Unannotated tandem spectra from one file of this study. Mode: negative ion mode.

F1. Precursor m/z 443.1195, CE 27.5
71.013 999
89.023 857
59.012 816
443.118 760
119.034 477
101.023 434
113.023 310
297.082 206
137.060 151
179.056 148
163.040 122
137.023 119
145.029 110
143.034 109
85.028 83
161.044 82
61.987 76
191.034 74
95.012 56
99.044 52
133.028 51
72.992 46

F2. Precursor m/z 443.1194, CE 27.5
137.023 999
93.033 575
145.029 391
61.987 97
117.034 90
59.013 87
149.060 82
163.039 79
299.077 66
119.049 62
57.033 49
138.027 48
71.013 46

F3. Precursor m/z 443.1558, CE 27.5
149.060 999
89.023 79
59.013 58
150.063 55
71.013 49
293.088 49
233.066 43

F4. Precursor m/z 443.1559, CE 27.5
149.060 999
89.023 73
150.063 57
293.088 53
59.013 52
71.013 51
233.066 44

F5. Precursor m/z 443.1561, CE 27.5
59.013 999
71.013 311
269.103 248
101.023 191
401.145 154
85.028 148
113.023 119
443.150 117
73.028 97
161.045 96
175.039 76
160.016 64
89.023 55
83.013 50
99.007 41

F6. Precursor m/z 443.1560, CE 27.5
145.029 999
443.155 586
163.039 239
117.034 220
59.013 159
119.049 126
71.013 54
146.032 52
101.023 45
89.023 40

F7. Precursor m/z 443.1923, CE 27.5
443.192 999
59.013 342
71.013 263
101.023 206
89.023 143
123.044 128
153.055 123
85.028 101
113.023 93
83.012 77
119.034 53
137.023 44
73.028 41
127.003 33
55.017 26
57.033 24
99.007 24
95.012 23
72.992 20
93.033 20
161.045 20
189.128 20

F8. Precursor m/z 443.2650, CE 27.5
59.013 999
309.207 132
291.197 67
197.118 47

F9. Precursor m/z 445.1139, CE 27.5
137.023 999
299.077 84
145.029 69

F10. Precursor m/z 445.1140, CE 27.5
145.029 999
137.023 953
93.033 856
307.082 728
117.034 286
209.118 188
269.045 185
59.013 150
119.049 113
163.039 108
445.115 100
71.013 77
113.023 74
308.086 73
85.028 50
146.032 49
108.044 46
138.027 41
149.060 41

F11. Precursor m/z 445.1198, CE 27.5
103.002 999
75.007 699
59.012 215
71.013 143
104.034 130
445.113 127
89.023 124
101.023 104
341.108 97
123.044 81
315.071 64
109.028 63
153.019 62
80.916 55
96.968 50
108.021 50
179.055 50
113.023 48

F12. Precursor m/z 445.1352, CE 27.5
313.093 999
71.013 869
161.045 685
59.013 684
101.023 597
85.028 366
113.023 324
73.028 217
445.134 200
89.023 183
153.091 132
83.013 128
314.096 101
99.008 94
385.187 87
159.029 83
95.013 67
55.018 65
223.134 65
205.123 59
57.033 54
143.034 49

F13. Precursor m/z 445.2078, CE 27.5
59.013 999
89.023 322
71.013 199
179.055 184
119.034 123
101.023 116
113.023 83
161.045 53

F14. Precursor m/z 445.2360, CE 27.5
277.217 999
78.958 184
445.236 167
167.011 165
110.984 132
278.221 122

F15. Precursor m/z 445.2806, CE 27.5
59.013 999
311.223 112
152.995 78
78.958 62

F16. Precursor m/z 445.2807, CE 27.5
59.013 999
311.223 160

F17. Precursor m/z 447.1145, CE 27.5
152.011 999
447.114 719
108.021 523
109.029 148
71.013 70
59.013 48

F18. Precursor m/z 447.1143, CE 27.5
152.011 999
447.114 747
108.021 480
109.029 146
71.013 53
153.017 50
105.018 46
163.039 41
85.028 40

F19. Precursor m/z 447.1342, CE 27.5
447.134 999
78.958 366
149.000 183
59.012 41
431.103 27
96.968 21
179.011 21

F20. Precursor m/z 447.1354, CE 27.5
105.018 999
152.011 633
108.021 341
109.029 73
59.013 69
72.992 55
71.013 54
101.023 47
75.007 45

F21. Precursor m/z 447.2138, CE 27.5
152.995 999
78.958 794
59.013 174
447.215 162
96.968 58

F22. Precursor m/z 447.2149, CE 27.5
152.995 999
78.958 713
447.215 142
59.013 118
96.968 74
171.006 41

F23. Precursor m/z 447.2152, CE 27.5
152.995 999
78.958 890
447.215 171
96.968 72
149.000 55

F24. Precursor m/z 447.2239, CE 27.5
59.013 999
89.023 225
71.013 215
139.039 180
145.028 164
255.030 146
284.033 116
227.034 114
101.023 109
179.055 107
113.023 101
119.034 100
307.083 100
285.039 64
161.044 63
387.202 60
75.008 43
85.028 43

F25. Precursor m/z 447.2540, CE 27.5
417.243 999
59.013 460
402.220 278
418.246 175
387.197 95
375.196 73
401.213 67
227.107 46
403.222 42
71.013 41
228.115 41

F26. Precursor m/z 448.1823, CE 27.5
61.987 999
59.012 363
89.023 80
71.013 62
101.023 49

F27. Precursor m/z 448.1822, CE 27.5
61.987 999
59.013 479
71.012 74
89.023 62
101.023 48
99.008 41
113.023 40

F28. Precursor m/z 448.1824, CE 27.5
61.987 999
59.013 318
317.161 208
71.013 197
89.023 132
101.023 121
99.008 106
113.023 106
85.028 98
228.038 73
161.045 71
149.045 66
256.033 66
73.028 62
285.036 59
119.034 40
191.056 40

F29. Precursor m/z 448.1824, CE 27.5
61.987 999
59.013 462
71.013 138
89.023 132
256.033 102
101.023 94
285.036 88
113.023 80
228.038 69
139.039 56
317.161 49
161.045 47
227.034 47
85.028 46
145.029 44
73.028 43

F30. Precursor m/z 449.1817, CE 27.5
145.029 999
449.181 354
117.033 321
187.039 197
119.049 130
143.049 119
59.013 118
163.039 72
389.161 69
146.032 51

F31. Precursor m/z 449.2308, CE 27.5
152.995 999
78.958 583
449.231 144
96.968 62

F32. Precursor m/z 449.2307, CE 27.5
152.995 999
78.958 733
449.231 217
96.968 53

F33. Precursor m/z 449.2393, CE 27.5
59.013 999
389.218 50
71.013 46
89.023 44

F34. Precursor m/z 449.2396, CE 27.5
59.013 999
89.023 259
71.013 176
101.023 138
119.034 118
389.218 107
179.055 102
113.023 88
61.987 87
85.028 43

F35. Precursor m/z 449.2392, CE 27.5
59.013 999
151.003 371
135.044 267
287.056 257
71.013 165
101.023 122
89.023 99
85.028 77
113.023 75
107.013 69
287.140 59
73.028 56
389.218 50
161.045 46
83.013 41

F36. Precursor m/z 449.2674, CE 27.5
281.249 999
449.267 173
78.958 137
167.011 125
110.984 109
282.252 107

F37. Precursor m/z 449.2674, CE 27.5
281.249 999
449.267 176
78.958 151
167.011 116
282.252 112
110.984 105

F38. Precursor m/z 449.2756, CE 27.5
59.013 999
71.013 81
407.265 75
389.255 62
101.023 59
85.028 54
161.024 48
113.023 44

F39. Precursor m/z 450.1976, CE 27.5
61.987 999
59.013 520
60.016 74
71.013 62
89.023 56
61.017 50

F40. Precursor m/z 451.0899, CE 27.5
451.090 999
112.987 231
231.031 222
145.013 166
75.007 155
59.012 94
103.002 80
263.059 71
71.012 62
303.017 56
359.042 51
83.013 49
99.008 46
72.992 43
89.023 40
101.023 33
87.007 32
171.010 32
391.069 30
117.018 25
100.987 21
111.008 20

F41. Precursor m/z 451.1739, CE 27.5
223.134 999
451.174 801
152.995 456
78.958 285
195.138 144
205.123 123
224.137 83
227.032 65
167.107 41
59.012 40

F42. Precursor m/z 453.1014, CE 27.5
78.958 999
110.984 833

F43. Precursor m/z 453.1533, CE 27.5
453.153 999
207.102 712
225.113 576
152.995 509
109.065 470
78.958 354
163.112 226
59.013 129
181.123 96
97.028 71
227.033 66
208.105 61
83.049 59
135.081 53
81.033 45
226.116 41
171.006 40
121.065 34
361.105 34
142.026 31
110.036 30
120.995 30

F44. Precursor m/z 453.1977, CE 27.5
59.013 999
89.023 973
71.013 659
393.177 436
101.023 426
149.045 405
61.987 280
113.023 244
119.034 216
131.034 182
179.055 148
85.028 146
73.028 125
161.044 120
99.007 111
261.134 110
191.055 83
72.992 71
83.012 69
279.146 69
411.189 68
145.028 58

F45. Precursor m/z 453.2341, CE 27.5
453.234 999
321.192 821
71.013 573
101.023 566
59.013 396
85.028 341
73.028 319
113.023 240
161.045 217
99.008 158
89.023 131
83.013 124
207.102 99
225.113 84
152.995 80
109.065 79
322.196 65
78.958 64
55.018 62
95.013 59
159.029 51
111.008 46

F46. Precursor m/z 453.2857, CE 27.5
125.060 999
453.284 738
107.049 561
199.061 355
95.049 241
173.081 232
84.020 227
217.071 209
155.070 203
97.064 191
137.060 151
253.217 135
235.207 123
119.049 101
163.039 100
69.034 48
190.841 43
134.148 40

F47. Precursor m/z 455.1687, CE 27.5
209.118 999
455.168 926
152.995 446
78.958 303
227.129 153
83.049 91
163.112 75
210.121 59
171.006 47

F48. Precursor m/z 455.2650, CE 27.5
293.212 999
437.306 164
294.215 114
195.138 75
289.181 72
371.258 69
71.049 65
59.013 56
223.133 48
275.201 46
71.013 42

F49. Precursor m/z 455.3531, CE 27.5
455.353 999
411.327 9
383.296 6
59.012 5

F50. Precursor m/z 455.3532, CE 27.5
455.353 999
69.385 11

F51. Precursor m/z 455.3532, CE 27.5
455.353 999

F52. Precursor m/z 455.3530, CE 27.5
455.353 999

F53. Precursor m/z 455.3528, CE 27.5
455.353 999
69.521 14
407.331 9

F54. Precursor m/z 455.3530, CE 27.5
455.353 999
70.121 10

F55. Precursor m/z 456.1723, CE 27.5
61.987 999
59.012 64

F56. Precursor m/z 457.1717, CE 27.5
59.013 999
89.023 987
71.013 748
148.052 571
125.023 435
233.066 310
293.088 232
101.023 162
99.008 154
163.076 143
73.028 116
97.028 109
149.045 108
85.028 96
113.023 91
131.034 91
115.039 80
191.055 78
69.033 66
83.013 49
58.005 45
143.034 40

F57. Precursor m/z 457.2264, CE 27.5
115.920 999
116.928 58
116.920 56
99.925 54
172.954 46

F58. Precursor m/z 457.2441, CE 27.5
59.012 999
71.013 151
113.023 109
101.023 96
73.028 75
89.023 73

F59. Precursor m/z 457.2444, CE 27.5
59.013 999
71.013 196
113.023 171
89.023 114
101.023 113
85.028 72
73.028 62
397.223 56
119.034 42
415.233 41

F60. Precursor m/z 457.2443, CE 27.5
59.013 999
71.013 95
113.023 68
89.023 48
101.023 47
415.234 44

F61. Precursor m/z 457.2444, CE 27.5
59.013 999
397.223 61
71.013 59
89.023 59
101.023 44

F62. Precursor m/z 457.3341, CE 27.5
457.332 999
385.275 96
373.275 89
71.049 81
109.065 37
357.244 34
59.013 24
341.212 23
441.301 23
374.279 18
386.277 17
439.325 17
425.266 14
353.212 13
71.013 12
355.228 10
73.028 9
97.065 7
205.158 7
339.233 7
401.232 7
113.023 6

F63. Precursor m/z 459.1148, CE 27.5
108.021 999
152.011 907
459.111 663
357.083 625
315.072 536
109.029 481
153.019 270
397.114 237
57.033 140
71.013 116
59.013 114
101.023 95
85.028 85
151.039 71
113.023 70
161.024 69
123.045 67
163.039 64
145.029 62
316.076 61
123.008 57
358.087 57

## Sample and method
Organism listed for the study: Catalpa ovata
MS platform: Q Exactive
Dataset: Reference metabolome of Catalpa ovata, several tissues, redundant spectra removed
